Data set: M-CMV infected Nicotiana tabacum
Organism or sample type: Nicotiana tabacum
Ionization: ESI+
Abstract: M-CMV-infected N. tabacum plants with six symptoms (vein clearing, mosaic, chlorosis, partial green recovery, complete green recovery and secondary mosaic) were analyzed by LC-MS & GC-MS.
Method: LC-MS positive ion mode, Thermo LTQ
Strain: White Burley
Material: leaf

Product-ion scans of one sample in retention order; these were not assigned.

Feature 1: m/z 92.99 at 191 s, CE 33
57.96  1
59.93  1
60.97  3
92.96  100

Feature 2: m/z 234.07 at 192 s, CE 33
217.02  100

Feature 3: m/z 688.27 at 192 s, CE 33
494.32  46
525.70  12
526.33  100
656.12  10

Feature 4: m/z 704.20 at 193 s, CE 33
492.22  3
524.24  48
542.22  23
654.40  6
685.74  11
686.36  100

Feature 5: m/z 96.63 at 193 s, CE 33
68.96  2
96.94  100

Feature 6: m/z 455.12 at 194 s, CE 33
239.16  100

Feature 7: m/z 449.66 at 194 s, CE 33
232.27  37
269.32  53
270.27  37
283.29  40
287.35  95
295.31  66
326.16  42
359.14  66
362.37  44
403.29  77
404.27  40
412.24  43
413.34  76
414.67  98
416.29  39
420.52  46
422.30  34
430.27  79
431.19  84
432.28  100
433.23  37
439.63  51

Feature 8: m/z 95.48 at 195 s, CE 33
94.93  100
95.95  80

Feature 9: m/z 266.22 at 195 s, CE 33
231.04  100

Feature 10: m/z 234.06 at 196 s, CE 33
217.08  100

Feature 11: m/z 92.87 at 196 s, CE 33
60.86  3
63.80  1
73.97  2
74.96  2
92.84  100

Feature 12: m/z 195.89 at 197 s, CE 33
163.14  10
163.84  100
177.11  5
178.06  4
179.16  2
181.65  5

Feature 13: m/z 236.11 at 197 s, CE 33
159.05  100
218.62  12

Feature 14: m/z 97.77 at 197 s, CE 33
68.94  1
97.90  100

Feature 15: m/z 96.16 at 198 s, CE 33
94.97  83
95.97  100

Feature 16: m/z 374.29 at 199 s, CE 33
126.94  26
145.04  2
157.17  3
171.17  6
175.07  4
189.04  6
194.93  10
199.09  7
212.85  3
217.04  23
231.10  18
234.82  12
242.09  3
248.08  7
248.99  16
266.03  9
303.21  14
320.40  8
321.05  49
338.26  11
338.96  100
357.37  3

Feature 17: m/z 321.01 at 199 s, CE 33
163.99  2
181.94  100
302.89  26

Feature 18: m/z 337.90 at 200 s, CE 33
159.10  12
213.86  16
235.83  11
256.50  12
267.26  17
291.21  19
292.18  17
293.13  24
295.18  24
301.32  82
302.24  22
304.94  58
309.67  21
310.66  13
311.33  47
315.00  10
319.09  56
320.17  65
321.19  100
322.81  27
327.48  13
328.58  15

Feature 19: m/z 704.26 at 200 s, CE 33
492.45  3
524.25  40
542.19  7
654.26  4
686.20  100

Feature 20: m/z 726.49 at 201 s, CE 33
543.39  6
632.48  7
633.49  2
676.46  33
677.52  10
694.39  16
695.40  4
708.46  100
709.47  21

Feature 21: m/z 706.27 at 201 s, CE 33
524.44  9
525.27  20
542.21  2
543.13  8
687.24  100
688.31  2

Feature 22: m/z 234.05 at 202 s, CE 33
217.08  100

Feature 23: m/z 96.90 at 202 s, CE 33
95.90  71
96.84  100

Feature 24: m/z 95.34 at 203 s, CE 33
93.98  58
94.96  100

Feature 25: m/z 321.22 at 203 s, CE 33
163.98  4
181.97  100
302.59  6
303.29  8

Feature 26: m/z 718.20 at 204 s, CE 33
492.28  4
524.37  66
556.25  13
654.40  5
686.25  100

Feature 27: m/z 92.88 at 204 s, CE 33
60.99  2
63.83  2
73.93  1
74.82  2
92.84  100

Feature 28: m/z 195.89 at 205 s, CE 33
163.00  10
163.85  100
177.02  36
178.06  6
181.70  4

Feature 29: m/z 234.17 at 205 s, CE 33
217.16  100

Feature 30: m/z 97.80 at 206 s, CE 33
69.04  1
69.98  1
97.96  100
